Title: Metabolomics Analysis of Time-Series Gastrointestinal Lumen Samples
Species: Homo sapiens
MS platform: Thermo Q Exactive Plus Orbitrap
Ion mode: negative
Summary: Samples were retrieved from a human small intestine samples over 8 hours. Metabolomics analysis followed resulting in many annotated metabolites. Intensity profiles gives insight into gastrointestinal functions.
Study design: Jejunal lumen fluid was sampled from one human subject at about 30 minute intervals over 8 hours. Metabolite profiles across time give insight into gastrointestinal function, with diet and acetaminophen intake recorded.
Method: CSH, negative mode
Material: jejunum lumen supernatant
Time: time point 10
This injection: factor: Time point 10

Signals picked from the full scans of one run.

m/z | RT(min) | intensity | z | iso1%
527.2970 | 1.85 | 1.5e5 | - | -
353.0861 | 1.85 | 1.4e5 | - | -
246.9800 | 1.85 | 1.4e5 | - | -
311.1674 | 1.85 | 1.2e5 | - | -
335.0757 | 1.86 | 4.7e5 | 1 | 20
517.3357 | 1.86 | 2.7e5 | - | -
142.0186 | 1.86 | 2.3e5 | - | -
209.9330 | 1.86 | 1.3e5 | - | -
215.0806 | 1.86 | 1.2e5 | - | -
374.8928 | 1.86 | 1.1e5 | - | -
415.3047 | 1.86 | 1.1e5 | - | -
299.0048 | 1.86 | 1.1e5 | - | -
553.3127 | 1.87 | 1.2e6 | 1 | 27
208.9332 | 1.87 | 1.0e6 | - | -
210.9302 | 1.87 | 4.1e5 | - | -
286.9107 | 1.87 | 3.6e5 | - | -
173.9559 | 1.87 | 3.2e5 | - | -
142.9772 | 1.87 | 2.9e5 | - | -
314.9266 | 1.87 | 2.6e5 | - | -
202.9443 | 1.87 | 2.3e5 | - | -
310.9008 | 1.87 | 1.8e5 | - | -
202.9860 | 1.87 | 1.4e5 | - | -
469.2638 | 1.87 | 1.3e5 | - | -
123.9003 | 1.87 | 1.2e5 | - | -
232.9232 | 1.88 | 1.1e6 | - | -
234.9195 | 1.88 | 2.8e5 | - | -
232.9779 | 1.88 | 2.7e5 | - | -
155.9452 | 1.88 | 2.3e5 | - | -
215.0032 | 1.88 | 2.1e5 | - | -
254.9596 | 1.88 | 1.9e5 | - | -
292.8901 | 1.88 | 1.8e5 | - | -
124.9666 | 1.88 | 1.8e5 | - | -
166.0312 | 1.88 | 1.7e5 | - | -
220.0188 | 1.88 | 1.5e5 | - | -
116.9708 | 1.88 | 1.5e5 | - | -
233.9228 | 1.88 | 1.4e5 | - | -
144.9729 | 1.88 | 1.3e5 | - | -
200.9484 | 1.88 | 1.2e5 | - | -
396.9288 | 1.88 | 1.2e5 | - | -
292.9445 | 1.88 | 1.2e5 | - | -
563.3412 | 1.88 | 1.2e5 | - | -
244.0634 | 1.88 | 2.2e5 | - | -
323.2190 | 1.88 | 1.6e5 | - | -
262.0196 | 1.88 | 1.4e5 | - | -
114.9346 | 1.88 | 1.4e5 | - | -
218.0050 | 1.88 | 1.1e5 | - | -
370.2427 | 1.88 | 1.1e5 | - | -
212.0205 | 1.89 | 8.5e5 | - | -
137.0258 | 1.89 | 3.5e5 | - | -
363.2142 | 1.89 | 2.6e5 | - | -
171.1374 | 1.89 | 1.7e5 | - | -
256.2351 | 1.89 | 1.5e5 | - | -
227.2005 | 1.89 | 1.4e5 | - | -
380.2138 | 1.90 | 5.0e5 | - | -
176.9477 | 1.90 | 6.8e5 | - | -
663.4555 | 1.92 | 1.2e6 | 1 | 47
337.1904 | 1.92 | 1.1e6 | - | -
139.8678 | 1.92 | 7.0e5 | - | -
343.2440 | 1.92 | 5.9e5 | - | -
317.2047 | 1.92 | 5.8e5 | - | -
455.1920 | 1.92 | 5.1e5 | - | -
883.6733 | 1.92 | 4.5e5 | - | -
139.8705 | 1.92 | 3.9e5 | - | -
453.1962 | 1.93 | 1.1e6 | - | -
304.2098 | 1.94 | 1.1e6 | - | -
437.2200 | 1.94 | 5.6e5 | - | -
348.2218 | 1.94 | 4.0e5 | - | -
612.5076 | 1.95 | 8.4e5 | - | -
443.2371 | 1.96 | 7.0e5 | - | -
212.1325 | 1.97 | 1.2e6 | - | -
373.2576 | 1.98 | 7.7e5 | - | -
431.2996 | 1.98 | 3.8e5 | - | -
176.9477 | 1.99 | 5.1e5 | - | -
137.0258 | 1.99 | 3.3e5 | - | -
407.2550 | 1.99 | 2.7e5 | - | -
171.1374 | 1.99 | 2.0e5 | - | -
454.1987 | 1.99 | 1.8e5 | - | -
212.1273 | 1.99 | 9.7e5 | - | -
447.2730 | 1.99 | 3.7e5 | - | -
368.2454 | 2.00 | 3.2e5 | - | -
503.2121 | 2.00 | 2.4e5 | - | -
568.3596 | 2.00 | 1.2e5 | - | -
197.0471 | 2.00 | 1.2e5 | - | -
582.3755 | 2.01 | 1.2e6 | 1 | 32
411.2500 | 2.01 | 5.0e5 | 1 | 23
425.2348 | 2.01 | 3.3e5 | 1 | 27
234.9195 | 2.01 | 3.0e5 | - | -
156.9417 | 2.01 | 2.5e5 | - | -
135.0341 | 2.01 | 2.3e5 | - | -
469.2637 | 2.01 | 1.9e5 | - | -
429.2243 | 2.01 | 1.5e5 | - | -
437.2890 | 2.02 | 1.1e6 | 1 | 29
173.9559 | 2.02 | 4.3e5 | - | -
327.2889 | 2.02 | 2.4e5 | - | -
212.0502 | 2.02 | 2.2e5 | - | -
202.9442 | 2.02 | 2.0e5 | - | -
563.3411 | 2.02 | 1.7e5 | - | -
332.2690 | 2.02 | 1.3e5 | - | -
445.2194 | 2.02 | 1.2e5 | - | -
208.9333 | 2.02 | 1.0e6 | - | -
413.2446 | 2.02 | 8.3e5 | 1 | 27
517.3359 | 2.02 | 3.3e5 | - | -
215.0031 | 2.02 | 2.7e5 | - | -
124.9666 | 2.02 | 2.0e5 | - | -
423.2733 | 2.02 | 1.9e5 | 1 | 21
220.0187 | 2.02 | 1.5e5 | - | -
353.0863 | 2.02 | 1.3e5 | - | -
239.0583 | 2.02 | 1.2e5 | - | -
210.9303 | 2.03 | 4.5e5 | - | -
335.0759 | 2.03 | 4.1e5 | - | -
286.9106 | 2.03 | 3.8e5 | - | -
142.9772 | 2.03 | 2.8e5 | - | -
155.9453 | 2.03 | 2.6e5 | - | -
288.9074 | 2.03 | 1.7e5 | - | -
262.0199 | 2.03 | 1.2e5 | - | -
232.9780 | 2.04 | 2.8e5 | - | -
292.8900 | 2.04 | 2.3e5 | - | -
233.9227 | 2.04 | 1.5e5 | - | -
209.9332 | 2.04 | 1.1e5 | - | -
310.9007 | 2.05 | 2.0e5 | - | -
213.0202 | 2.05 | 1.6e5 | - | -
691.3673 | 2.05 | 1.6e5 | - | -
393.2834 | 2.05 | 1.5e5 | - | -
292.9446 | 2.05 | 1.4e5 | - | -
277.2161 | 2.05 | 1.1e5 | - | -
325.2734 | 2.05 | 7.5e5 | 1 | 25
325.1829 | 2.05 | 1.8e5 | - | -
480.3074 | 2.05 | 1.7e5 | - | -
116.9268 | 2.05 | 1.3e5 | - | -
375.2737 | 2.06 | 4.3e5 | 1 | 30
427.2298 | 2.06 | 1.4e5 | - | -
374.8930 | 2.06 | 1.3e5 | - | -
227.2004 | 2.06 | 1.1e5 | - | -
126.9996 | 2.07 | 3.6e5 | - | -
398.2743 | 2.07 | 1.5e5 | - | -
419.2768 | 2.08 | 3.9e5 | - | -
390.2769 | 2.08 | 2.1e5 | - | -
358.9444 | 2.08 | 1.4e5 | - | -
201.0240 | 2.08 | 1.1e5 | - | -
633.5078 | 2.08 | 8.6e5 | 1 | 50
715.5304 | 2.08 | 3.2e5 | - | -
304.2122 | 2.08 | 2.1e5 | - | -
388.3056 | 2.08 | 2.0e5 | - | -
236.9701 | 2.08 | 1.9e5 | - | -
336.9627 | 2.08 | 1.2e5 | - | -
396.2739 | 2.09 | 9.9e5 | 1 | 25
311.1675 | 2.09 | 2.7e5 | - | -
410.9859 | 2.09 | 2.0e5 | - | -
246.9799 | 2.09 | 1.9e5 | - | -
367.2108 | 2.10 | 3.8e5 | - | -
335.2189 | 2.10 | 3.2e5 | - | -
599.5052 | 2.10 | 2.7e5 | - | -
301.2159 | 2.11 | 7.6e5 | - | -
212.0544 | 2.11 | 3.2e5 | - | -
431.2370 | 2.11 | 2.6e5 | - | -
645.5073 | 2.11 | 3.4e5 | 1 | 37
441.1962 | 2.11 | 1.9e5 | - | -
218.0050 | 2.11 | 1.8e5 | - | -
299.0049 | 2.11 | 1.6e5 | - | -
314.9264 | 2.12 | 2.8e5 | - | -
368.2452 | 2.12 | 2.6e5 | - | -
156.9418 | 2.12 | 2.4e5 | - | -
254.9597 | 2.12 | 2.4e5 | - | -
202.9858 | 2.12 | 2.2e5 | - | -
285.2212 | 2.12 | 1.9e5 | - | -
304.2088 | 2.12 | 1.5e5 | - | -
336.9083 | 2.12 | 1.4e5 | - | -
212.0207 | 2.13 | 7.6e5 | - | -
396.9289 | 2.13 | 1.7e5 | - | -
463.2867 | 2.13 | 1.6e5 | - | -
414.8856 | 2.13 | 1.5e5 | - | -
276.9415 | 2.13 | 1.3e5 | - | -
418.9113 | 2.13 | 1.1e5 | - | -
200.9485 | 2.13 | 1.1e5 | - | -
210.9303 | 2.14 | 4.2e5 | - | -
212.9263 | 2.14 | 2.5e5 | - | -
310.9008 | 2.14 | 1.8e5 | - | -
292.9447 | 2.14 | 1.5e5 | - | -
353.0866 | 2.14 | 1.5e5 | - | -
209.9330 | 2.14 | 1.3e5 | - | -
232.9233 | 2.15 | 1.1e6 | - | -
208.9333 | 2.15 | 9.3e5 | - | -
212.0140 | 2.15 | 8.5e5 | - | -
286.9107 | 2.15 | 3.4e5 | - | -
335.0760 | 2.15 | 3.3e5 | - | -
155.9453 | 2.15 | 2.7e5 | - | -
288.9078 | 2.15 | 2.1e5 | - | -
469.2639 | 2.15 | 1.7e5 | - | -
691.3675 | 2.15 | 1.6e5 | - | -
233.9228 | 2.15 | 1.3e5 | - | -
262.0198 | 2.15 | 1.3e5 | - | -
370.2421 | 2.15 | 1.2e5 | - | -
174.9522 | 2.16 | 7.3e5 | - | -
173.9559 | 2.16 | 4.0e5 | - | -
137.0258 | 2.16 | 3.9e5 | - | -
232.9781 | 2.16 | 3.3e5 | - | -
212.0548 | 2.16 | 3.3e5 | - | -
215.0032 | 2.16 | 2.9e5 | - | -
171.1011 | 2.16 | 2.8e5 | - | -
202.9443 | 2.16 | 2.3e5 | - | -
213.1339 | 2.16 | 1.5e5 | - | -
114.9345 | 2.16 | 1.4e5 | - | -
124.9666 | 2.16 | 1.4e5 | - | -
215.0084 | 2.16 | 1.2e5 | - | -
220.0186 | 2.16 | 1.1e5 | - | -
223.0189 | 2.16 | 1.1e5 | - | -
331.2657 | 2.16 | 7.9e5 | 1 | 25
142.9772 | 2.16 | 2.9e5 | - | -
166.0313 | 2.16 | 2.2e5 | - | -
163.1112 | 2.16 | 2.0e5 | - | -
302.2193 | 2.16 | 1.4e5 | - | -
419.2546 | 2.16 | 1.2e5 | - | -
212.0924 | 2.17 | 3.1e5 | - | -
378.2744 | 2.17 | 1.3e5 | - | -
508.3378 | 2.18 | 7.3e5 | - | -
664.3785 | 2.18 | 5.8e5 | 1 | 35
293.1744 | 2.18 | 5.7e5 | - | -
401.2660 | 2.18 | 4.5e5 | - | -
184.0419 | 2.18 | 3.5e5 | - | -
650.3626 | 2.18 | 3.0e5 | - | -
145.5938 | 2.18 | 2.7e5 | - | -
148.1114 | 2.18 | 1.8e5 | - | -
477.2484 | 2.18 | 1.6e5 | - | -
561.3773 | 2.19 | 1.1e6 | 1 | 34
621.5075 | 2.19 | 4.6e5 | - | -
375.2736 | 2.19 | 4.1e5 | - | -
155.0000 | 2.19 | 3.7e5 | - | -
558.3305 | 2.19 | 3.3e5 | - | -
298.1286 | 2.19 | 1.4e5 | - | -
145.5972 | 2.19 | 1.3e5 | - | -
213.0217 | 2.19 | 1.2e5 | - | -
392.2901 | 2.19 | 1.0e6 | - | -
419.2771 | 2.19 | 4.1e5 | - | -
463.3255 | 2.19 | 3.6e5 | - | -
234.9743 | 2.19 | 3.1e5 | - | -
414.4505 | 2.19 | 2.8e5 | - | -
565.3601 | 2.19 | 2.7e5 | - | -
281.2388 | 2.19 | 1.8e5 | - | -
715.5302 | 2.20 | 9.1e5 | 1 | 49
487.3371 | 2.20 | 8.5e5 | 1 | 17
377.2707 | 2.20 | 6.7e5 | - | -
139.0053 | 2.20 | 5.2e5 | - | -
609.5073 | 2.20 | 2.5e5 | - | -
584.3555 | 2.20 | 2.0e5 | - | -
344.1345 | 2.20 | 1.5e5 | - | -
283.2629 | 2.21 | 5.2e5 | - | -
358.1497 | 2.21 | 3.4e5 | - | -
390.2333 | 2.21 | 1.7e5 | - | -
714.5332 | 2.21 | 1.4e5 | - | -
505.3726 | 2.22 | 3.1e5 | - | -
373.2341 | 2.22 | 5.8e5 | - | -
463.2923 | 2.22 | 5.1e5 | - | -
244.0633 | 2.22 | 3.1e5 | - | -
210.0582 | 2.22 | 2.5e5 | - | -
611.5017 | 2.23 | 6.5e5 | - | -
637.5200 | 2.23 | 5.0e5 | 1 | 49
327.2292 | 2.23 | 2.5e5 | - | -
405.2255 | 2.24 | 6.7e5 | - | -
406.3211 | 2.24 | 5.7e5 | - | -
212.0582 | 2.24 | 5.4e5 | - | -
469.2522 | 2.24 | 2.6e5 | - | -
341.2235 | 2.24 | 2.1e5 | - | -
479.2118 | 2.24 | 7.5e5 | 1 | 31
368.2455 | 2.24 | 3.0e5 | - | -
142.0186 | 2.24 | 2.6e5 | - | -
135.0341 | 2.24 | 2.5e5 | - | -
490.2971 | 2.24 | 2.2e5 | - | -
369.2391 | 2.25 | 5.3e5 | - | -
137.0258 | 2.25 | 3.9e5 | - | -
387.2729 | 2.25 | 3.3e5 | - | -
377.2448 | 2.26 | 1.2e6 | 1 | 22
212.0514 | 2.26 | 1.8e5 | - | -
212.0479 | 2.26 | 1.4e5 | - | -
114.9346 | 2.26 | 1.3e5 | - | -
439.2604 | 2.26 | 1.3e5 | - | -
212.0890 | 2.27 | 5.8e5 | - | -
232.9779 | 2.27 | 3.5e5 | - | -
212.9266 | 2.27 | 1.9e5 | - | -
374.8929 | 2.27 | 1.2e5 | - | -
393.2827 | 2.27 | 1.2e5 | - | -
197.0472 | 2.27 | 1.1e5 | - | -
232.9233 | 2.27 | 1.0e6 | - | -
210.9302 | 2.27 | 5.2e5 | - | -
215.0032 | 2.27 | 3.0e5 | - | -
234.9195 | 2.27 | 2.7e5 | - | -
211.2254 | 2.27 | 2.2e5 | - | -
463.3053 | 2.27 | 1.6e5 | - | -
396.9291 | 2.27 | 1.4e5 | - | -
370.2424 | 2.27 | 1.2e5 | - | -
218.0050 | 2.27 | 1.1e5 | - | -
208.9333 | 2.28 | 1.0e6 | - | -
286.9107 | 2.28 | 5.1e5 | - | -
155.9453 | 2.28 | 2.9e5 | - | -
288.9076 | 2.28 | 2.5e5 | - | -
292.8903 | 2.28 | 2.1e5 | - | -
254.9599 | 2.28 | 2.1e5 | - | -
310.9009 | 2.28 | 1.9e5 | - | -
469.2639 | 2.28 | 1.6e5 | - | -
353.0866 | 2.28 | 1.5e5 | - | -
414.8857 | 2.28 | 1.4e5 | - | -
262.0197 | 2.28 | 1.2e5 | - | -
213.1355 | 2.28 | 1.2e5 | - | -
299.0048 | 2.28 | 1.1e5 | - | -
336.9085 | 2.28 | 1.1e5 | - | -
173.9559 | 2.29 | 3.7e5 | - | -
335.0761 | 2.29 | 3.6e5 | - | -
156.9417 | 2.29 | 2.6e5 | - | -
314.9264 | 2.29 | 2.6e5 | - | -
691.3673 | 2.29 | 2.4e5 | 1 | 37
116.9708 | 2.29 | 1.8e5 | - | -
202.9442 | 2.29 | 1.8e5 | - | -
233.9228 | 2.29 | 1.5e5 | - | -
209.9332 | 2.29 | 1.1e5 | - | -
445.2198 | 2.29 | 1.1e5 | - | -
124.9666 | 2.30 | 1.5e5 | - | -
116.9268 | 2.30 | 1.5e5 | - | -
332.2690 | 2.30 | 1.3e5 | - | -
118.0281 | 2.30 | 1.3e5 | - | -
236.9701 | 2.30 | 1.1e5 | - | -
175.9516 | 2.30 | 1.1e5 | - | -
212.0957 | 2.30 | 1.9e5 | - | -
178.9435 | 2.30 | 1.5e5 | - | -
213.0215 | 2.30 | 1.4e5 | - | -
340.2533 | 2.31 | 4.1e5 | - | -
198.0579 | 2.31 | 2.5e5 | - | -
176.9477 | 2.32 | 6.8e5 | - | -
319.2447 | 2.32 | 4.2e5 | - | -
615.4555 | 2.33 | 1.1e6 | 1 | 42
609.5078 | 2.33 | 1.1e6 | - | -
315.2529 | 2.33 | 1.0e6 | - | -
413.2204 | 2.33 | 7.5e5 | - | -
339.2407 | 2.33 | 5.9e5 | - | -
429.1960 | 2.33 | 8.6e5 | - | -
463.2924 | 2.33 | 8.5e5 | - | -
440.2815 | 2.33 | 8.2e5 | - | -
127.8679 | 2.33 | 4.4e5 | - | -
313.1905 | 2.34 | 1.1e6 | - | -
291.2087 | 2.34 | 9.7e5 | - | -
304.2117 | 2.35 | 9.3e5 | - | -
487.3361 | 2.35 | 7.8e5 | - | -
212.0153 | 2.36 | 1.2e6 | - | -
214.0791 | 2.36 | 1.0e6 | - | -
293.1746 | 2.37 | 6.9e5 | - | -
212.0582 | 2.38 | 5.3e5 | - | -
377.2446 | 2.38 | 1.1e6 | - | -
455.3510 | 2.38 | 7.5e5 | - | -
283.2630 | 2.38 | 6.2e5 | - | -
387.2734 | 2.38 | 5.6e5 | - | -
463.3261 | 2.38 | 3.4e5 | - | -
135.0341 | 2.40 | 2.2e5 | - | -
212.0923 | 2.40 | 3.7e5 | - | -
244.0634 | 2.40 | 2.4e5 | - | -
212.9265 | 2.40 | 2.3e5 | - | -
210.0582 | 2.40 | 2.0e5 | - | -
158.9738 | 2.41 | 1.0e6 | - | -
184.0419 | 2.41 | 3.1e5 | - | -
280.2350 | 2.41 | 2.1e5 | - | -
393.2833 | 2.41 | 1.6e5 | - | -
370.2429 | 2.41 | 1.3e5 | - | -
208.9334 | 2.42 | 1.2e6 | - | -
173.9559 | 2.42 | 3.7e5 | - | -
601.4088 | 2.42 | 3.0e5 | - | -
142.9772 | 2.42 | 2.4e5 | - | -
691.3676 | 2.42 | 2.2e5 | - | -
469.2640 | 2.42 | 1.9e5 | - | -
389.2450 | 2.42 | 1.7e5 | - | -
213.0200 | 2.42 | 1.4e5 | - | -
325.1830 | 2.42 | 1.4e5 | - | -
378.2745 | 2.42 | 1.2e5 | - | -
197.0471 | 2.42 | 1.2e5 | - | -
418.9112 | 2.42 | 1.1e5 | - | -
119.0233 | 2.42 | 1.1e5 | - | -
267.2318 | 2.43 | 3.4e5 | - | -
254.9598 | 2.43 | 2.7e5 | - | -
234.9744 | 2.43 | 2.7e5 | - | -
202.9442 | 2.43 | 1.9e5 | - | -
171.1374 | 2.43 | 1.3e5 | - | -
223.0187 | 2.43 | 1.3e5 | - | -
215.0032 | 2.44 | 2.8e5 | - | -
396.9291 | 2.44 | 1.6e5 | - | -
212.0549 | 2.44 | 3.0e5 | - | -
234.9196 | 2.44 | 2.7e5 | - | -
135.0342 | 2.44 | 1.9e5 | - | -
374.8929 | 2.44 | 1.5e5 | - | -
210.9303 | 2.45 | 5.6e5 | - | -
286.9107 | 2.45 | 5.5e5 | - | -
288.9077 | 2.45 | 2.8e5 | - | -
314.9264 | 2.45 | 2.7e5 | - | -
116.9708 | 2.45 | 1.9e5 | - | -
445.2200 | 2.45 | 1.6e5 | - | -
220.0188 | 2.45 | 1.5e5 | - | -
209.9331 | 2.45 | 1.4e5 | - | -
246.9800 | 2.45 | 1.3e5 | - | -
414.8858 | 2.45 | 1.2e5 | - | -
144.9730 | 2.45 | 1.2e5 | - | -
118.0281 | 2.45 | 1.2e5 | - | -
232.9234 | 2.46 | 1.2e6 | - | -
137.0258 | 2.46 | 3.4e5 | - | -
292.8904 | 2.46 | 2.5e5 | - | -
233.9228 | 2.46 | 2.4e5 | - | -
